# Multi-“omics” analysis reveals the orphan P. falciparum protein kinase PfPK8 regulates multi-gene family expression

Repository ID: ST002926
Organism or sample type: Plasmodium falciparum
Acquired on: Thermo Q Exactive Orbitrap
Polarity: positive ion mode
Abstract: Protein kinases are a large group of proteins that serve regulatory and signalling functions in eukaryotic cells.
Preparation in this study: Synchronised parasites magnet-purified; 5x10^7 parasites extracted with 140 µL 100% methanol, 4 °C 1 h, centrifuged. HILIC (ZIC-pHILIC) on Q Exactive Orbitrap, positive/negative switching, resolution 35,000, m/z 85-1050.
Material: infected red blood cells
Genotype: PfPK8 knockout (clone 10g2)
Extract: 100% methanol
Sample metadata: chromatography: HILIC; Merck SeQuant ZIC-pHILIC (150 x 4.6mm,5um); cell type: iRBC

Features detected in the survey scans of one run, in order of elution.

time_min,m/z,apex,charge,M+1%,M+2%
9.11,617.406,7.7e5,1,32,-
9.11,482.197,3.1e5,-,-,-
9.11,284.222,3.1e5,-,-,-
9.11,88.076,2.8e5,-,-,-
9.11,250.188,2.7e5,-,-,-
9.11,501.185,2.6e5,-,-,-
9.13,250.118,3.7e5,-,-,-
9.13,232.154,3.1e5,-,-,-
9.13,441.344,3.0e5,-,-,-
9.13,721.297,2.2e5,-,-,-
9.13,224.121,2.2e5,-,-,-
9.13,637.386,2.1e5,-,-,-
9.13,212.085,1.4e5,-,-,-
9.14,853.501,5.2e5,1,47,-
9.16,443.223,7.2e5,-,-,-
9.16,239.059,5.5e5,-,-,-
9.16,268.104,5.4e5,-,-,-
9.18,413.207,8.9e5,-,-,-
9.18,681.322,3.2e5,-,-,-
9.19,720.295,5.6e5,-,-,-
9.21,370.200,3.6e5,-,-,-
9.21,88.075,3.3e5,-,-,-
9.21,936.410,3.1e5,-,-,-
9.21,501.267,2.9e5,-,-,-
9.21,318.191,2.6e5,-,-,-
9.21,958.393,2.4e5,-,-,-
9.21,378.212,2.3e5,-,-,-
9.21,130.159,1.2e5,-,-,-
9.22,259.165,1.1e6,-,-,-
9.22,235.689,5.0e5,-,-,-
9.22,255.145,4.4e5,-,-,-
9.22,412.797,4.1e5,-,-,-
9.22,230.140,2.9e5,-,-,-
9.22,114.055,2.4e5,-,-,-
9.22,524.283,1.3e5,-,-,-
9.24,239.014,4.4e5,-,-,-
9.24,774.601,2.7e5,-,-,-
9.24,982.652,1.7e5,-,-,-
9.25,279.159,4.6e5,-,-,-
9.25,298.151,4.1e5,-,-,-
9.27,175.108,3.7e5,-,-,-
9.27,245.150,2.6e5,-,-,-
9.29,743.542,1.2e5,-,-,-
9.30,517.159,2.1e5,-,-,-
9.32,414.210,1.5e5,-,-,-
9.32,260.169,1.4e5,-,-,-
9.32,612.555,1.4e5,-,-,-
9.33,415.238,3.6e5,-,-,-
9.33,239.052,3.4e5,-,-,-
9.33,246.145,1.4e5,-,-,-
9.35,239.009,7.0e5,-,-,-
9.35,357.283,4.4e5,-,-,-
9.35,276.195,3.1e5,-,-,-
9.35,234.134,2.3e5,-,-,-
9.37,239.065,1.3e6,-,-,-
9.37,239.208,5.3e5,-,-,-
9.37,458.226,2.7e5,-,-,-
9.37,212.085,1.5e5,-,-,-
9.37,1029.663,1.2e5,-,-,-
9.38,652.334,6.9e5,-,-,-
9.38,239.002,4.8e5,-,-,-
9.38,516.164,3.4e5,-,-,-
9.38,244.173,1.5e5,-,-,-
9.38,327.207,1.4e5,-,-,-
9.40,88.076,3.9e5,-,-,-
9.40,251.165,2.9e5,-,-,-
9.40,196.105,1.2e5,-,-,-
9.41,312.265,3.4e5,-,-,-
9.41,192.138,2.5e5,-,-,-
9.45,216.159,2.6e5,-,-,-
9.46,239.196,6.7e5,-,-,-
9.46,235.689,4.7e5,-,-,-
9.46,219.097,4.7e5,-,-,-
9.46,299.221,4.1e5,-,-,-
9.46,526.373,3.0e5,-,-,-
9.46,172.169,3.0e5,-,-,-
9.46,188.129,1.7e5,-,-,-
9.46,123.080,1.2e5,-,-,-
9.48,493.244,3.5e5,-,-,-
9.48,284.164,2.8e5,-,-,-
9.48,111.044,1.7e5,-,-,-
9.48,262.165,1.6e5,-,-,-
9.49,268.191,7.6e5,-,-,-
9.49,742.539,2.5e5,-,-,-
9.51,239.152,1.2e6,-,-,-
9.51,300.204,5.3e5,-,-,-
9.51,412.797,4.4e5,-,-,-
9.51,246.145,3.4e5,-,-,-
9.51,88.075,3.2e5,-,-,-
9.51,131.118,1.8e5,-,-,-
9.51,200.201,1.4e5,-,-,-
9.52,739.285,5.9e5,-,-,-
9.52,340.304,4.8e5,-,-,-
9.52,248.150,1.5e5,-,-,-
9.52,187.126,1.2e5,-,-,-
9.54,477.148,9.9e5,-,-,-
9.55,166.050,3.7e5,-,-,-
9.55,746.510,1.4e5,-,-,-
9.57,954.901,4.1e5,-,-,-
9.57,331.757,3.2e5,-,-,-
9.60,964.393,2.8e5,-,-,-
9.60,244.201,1.6e5,-,-,-
9.62,194.118,1.7e5,-,-,-
9.63,412.797,4.2e5,-,-,-
9.63,484.243,3.4e5,-,-,-
9.65,477.298,8.7e5,-,-,-
9.65,136.062,7.9e5,-,-,-
9.65,834.853,7.4e5,2,94,-
9.65,225.098,7.2e5,-,-,-
9.65,232.154,1.5e5,-,-,-
9.66,477.261,1.3e6,-,-,-
9.66,1191.497,4.9e5,-,-,-
9.66,719.301,2.0e5,-,-,-
9.68,1072.449,4.7e5,2,82,-
9.68,477.316,4.1e5,-,-,-
9.70,113.107,1.6e5,-,-,-
9.70,188.128,1.5e5,-,-,-
9.71,387.186,2.2e5,-,-,-
9.71,343.176,2.0e5,-,-,-
9.71,123.055,1.6e5,-,-,-
9.71,192.138,1.5e5,-,-,-
9.73,341.764,7.7e5,-,-,-
9.73,835.854,4.1e5,-,-,-
9.73,243.106,2.0e5,-,-,-
9.73,477.479,1.5e5,-,-,-
9.74,239.196,9.5e5,-,-,-
9.74,477.093,4.2e5,-,-,-
9.74,221.096,3.7e5,-,-,-
9.74,964.893,3.6e5,-,-,-
9.74,300.203,3.0e5,-,-,-
9.74,234.133,1.9e5,-,-,-
9.74,105.933,1.2e5,-,-,-
9.76,834.353,1.1e6,-,-,-
9.76,239.013,8.8e5,-,-,-
9.76,356.255,5.1e5,-,-,-
9.76,413.790,4.3e5,-,-,-
9.79,161.096,3.8e5,-,-,-
9.79,241.076,3.0e5,-,-,-
9.79,104.107,1.3e5,-,-,-
9.80,88.075,5.0e5,-,-,-
9.80,1073.450,3.7e5,-,-,-
9.80,251.164,3.6e5,-,-,-
9.80,190.107,2.1e5,-,-,-
9.82,239.151,1.3e6,-,-,-
9.82,481.203,7.0e5,-,-,-
9.82,413.289,6.9e5,-,-,-
9.82,582.299,6.1e5,-,-,-
9.82,339.252,3.5e5,-,-,-
9.82,340.237,2.5e5,-,-,-
9.82,218.139,1.8e5,-,-,-
9.83,244.154,4.5e5,-,-,-
9.85,169.086,3.6e5,-,-,-
9.85,742.539,2.8e5,-,-,-
9.85,200.201,1.6e5,-,-,-
9.87,374.236,8.7e5,-,-,-
9.87,953.903,7.0e5,-,-,-
9.87,340.217,4.5e5,-,-,-
9.87,485.334,3.2e5,-,-,-
9.87,788.546,2.9e5,-,-,-
9.90,477.262,9.3e5,-,-,-
9.90,319.140,5.7e5,-,-,-
9.90,400.219,1.7e5,-,-,-
9.91,88.075,4.4e5,-,-,-
9.91,171.102,1.9e5,-,-,-
9.93,477.113,8.9e5,-,-,-
9.93,500.189,5.4e5,-,-,-
9.93,754.261,2.9e5,-,-,-
9.93,194.118,1.8e5,-,-,-
9.95,130.966,3.1e5,-,-,-
9.95,244.202,2.0e5,-,-,-
9.95,284.330,1.8e5,-,-,-
9.96,557.239,3.4e5,-,-,-
9.96,607.241,2.8e5,-,-,-
9.98,169.086,4.7e5,-,-,-
9.98,893.394,3.3e5,-,-,-
9.98,441.344,3.0e5,-,-,-
9.98,719.303,1.8e5,-,-,-
9.98,300.204,1.6e5,-,-,-
9.99,200.098,1.0e6,-,-,-
9.99,239.195,6.8e5,-,-,-
9.99,509.418,6.1e5,-,-,-
9.99,423.235,5.9e5,-,-,-
9.99,179.107,5.6e5,-,-,-
9.99,249.109,3.8e5,-,-,-
9.99,250.188,3.5e5,-,-,-
9.99,251.165,2.0e5,-,-,-
9.99,373.256,1.6e5,-,-,-
10.01,239.058,1.1e6,-,-,-
10.01,804.350,7.8e5,2,85,-
10.01,685.300,7.3e5,2,90,-
10.01,212.121,6.2e5,-,-,-
10.01,214.090,5.8e5,-,-,-
10.01,923.398,4.5e5,2,99,-
10.01,239.159,3.9e5,-,-,-
10.01,312.265,3.8e5,-,-,-
10.01,599.402,3.4e5,-,-,-
10.01,526.373,2.9e5,-,-,-
10.02,177.127,4.3e5,-,-,-
10.02,111.044,1.8e5,-,-,-
10.04,235.689,6.9e5,-,-,-
